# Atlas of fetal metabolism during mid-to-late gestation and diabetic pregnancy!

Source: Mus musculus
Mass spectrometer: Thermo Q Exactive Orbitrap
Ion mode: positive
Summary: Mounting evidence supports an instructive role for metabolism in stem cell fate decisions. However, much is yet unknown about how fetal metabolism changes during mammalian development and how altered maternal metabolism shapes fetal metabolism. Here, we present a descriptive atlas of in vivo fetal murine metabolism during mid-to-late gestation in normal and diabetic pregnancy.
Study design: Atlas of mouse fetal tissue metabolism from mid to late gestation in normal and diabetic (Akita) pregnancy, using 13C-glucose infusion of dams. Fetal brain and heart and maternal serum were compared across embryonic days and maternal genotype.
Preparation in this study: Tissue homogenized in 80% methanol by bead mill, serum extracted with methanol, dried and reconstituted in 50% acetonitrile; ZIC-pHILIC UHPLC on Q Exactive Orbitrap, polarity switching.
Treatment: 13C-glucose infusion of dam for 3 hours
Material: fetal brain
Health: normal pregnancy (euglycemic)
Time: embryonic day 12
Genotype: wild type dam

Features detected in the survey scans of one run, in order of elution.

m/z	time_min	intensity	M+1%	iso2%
212.0095	9.42	1.1e5	-	-
589.1034	9.42	7.2e4	-	-
186.0157	9.42	5.3e4	-	-
427.0934	9.42	3.2e4	-	-
122.0811	9.42	2.6e4	-	-
214.9703	9.42	2.5e4	-	-
257.1680	9.42	1.8e4	-	-
166.0859	9.42	1.6e4	-	-
205.1178	9.42	1.6e4	-	-
319.1597	9.42	1.3e4	-	-
408.0176	9.42	1.2e4	-	-
298.2730	9.42	1.0e4	-	-
92.0708	9.42	9.3e3	-	-
242.1571	9.42	8.8e3	-	-
226.0550	9.47	1.2e5	-	-
725.9227	9.47	3.9e4	-	-
212.0772	9.47	3.8e4	-	-
366.0949	9.47	2.7e4	-	-
221.9921	9.47	2.3e4	-	-
244.1170	9.47	2.0e4	-	-
143.0811	9.47	1.9e4	-	-
223.0956	9.47	1.3e4	-	-
139.0499	9.47	1.2e4	-	-
340.0269	9.47	1.1e4	-	-
218.1380	9.47	1.1e4	-	-
240.1698	9.47	1.1e4	-	-
270.1802	9.47	1.0e4	-	-
117.0739	9.47	7.2e3	-	-
252.1432	9.52	6.1e4	-	-
205.1541	9.52	5.3e4	-	-
318.1762	9.52	3.0e4	-	-
380.1899	9.52	3.0e4	-	-
507.7016	9.52	2.9e4	131	-
649.0201	9.52	2.9e4	-	-
538.0819	9.52	2.1e4	-	-
193.1330	9.52	2.0e4	-	-
157.0280	9.52	1.6e4	-	-
262.1428	9.52	1.4e4	-	-
426.0473	9.52	1.3e4	-	-
226.1067	9.52	1.1e4	-	-
118.0519	9.52	1.1e4	-	-
415.2098	9.52	9.4e3	-	-
200.1274	9.52	9.1e3	-	-
186.1120	9.52	8.5e3	-	-
513.0180	9.58	2.0e5	21	8
256.1645	9.58	1.4e5	-	-
621.4423	9.58	1.1e5	-	-
627.9463	9.58	1.1e5	29	18
213.0938	9.58	1.0e5	-	-
710.0758	9.58	1.0e5	-	-
364.0638	9.58	9.4e4	17	-
400.2426	9.58	8.1e4	25	-
180.0439	9.58	6.9e4	-	-
574.0062	9.58	6.5e4	50	-
228.1951	9.58	6.3e4	-	-
605.9773	9.58	5.7e4	-	-
97.9915	9.58	5.3e4	-	-
313.1744	9.58	5.2e4	14	-
576.0138	9.58	5.2e4	38	-
710.3621	9.58	5.1e4	-	-
828.0873	9.58	4.5e4	-	-
327.5953	9.58	4.1e4	-	-
257.1483	9.58	3.7e4	-	-
132.1016	9.58	3.2e4	-	-
710.5052	9.58	3.2e4	-	-
532.9783	9.58	2.4e4	-	-
260.0521	9.58	2.3e4	-	-
246.1327	9.58	2.3e4	-	-
590.0278	9.58	2.0e4	-	-
621.9435	9.58	1.9e4	-	-
530.0439	9.58	1.9e4	-	-
528.0370	9.58	1.9e4	-	-
290.0713	9.58	1.8e4	-	-
590.9861	9.58	1.8e4	-	-
281.1165	9.58	1.7e4	-	-
207.1237	9.58	1.6e4	-	-
427.0512	9.58	1.6e4	-	-
365.2054	9.58	1.6e4	-	-
137.0545	9.58	1.5e4	-	-
136.0559	9.58	1.5e4	-	-
647.9332	9.58	1.5e4	-	-
182.0233	9.58	1.2e4	-	-
118.1002	9.58	1.1e4	-	-
468.2421	9.58	1.1e4	-	-
170.1283	9.58	1.1e4	-	-
187.1072	9.58	9.9e3	-	-
318.1534	9.58	9.7e3	-	-
214.0071	9.58	9.5e3	-	-
173.1281	9.58	9.3e3	-	-
232.1171	9.58	8.9e3	-	-
139.0175	9.63	2.1e5	5	-
179.0569	9.63	2.0e5	-	-
212.0838	9.63	1.8e5	-	-
546.9970	9.63	1.5e5	26	16
212.1783	9.63	1.4e5	-	-
621.3167	9.63	1.2e5	-	-
621.1917	9.63	9.8e4	53	-
180.0602	9.63	8.1e4	-	-
348.0689	9.63	7.1e4	-	-
135.0479	9.63	6.8e4	-	-
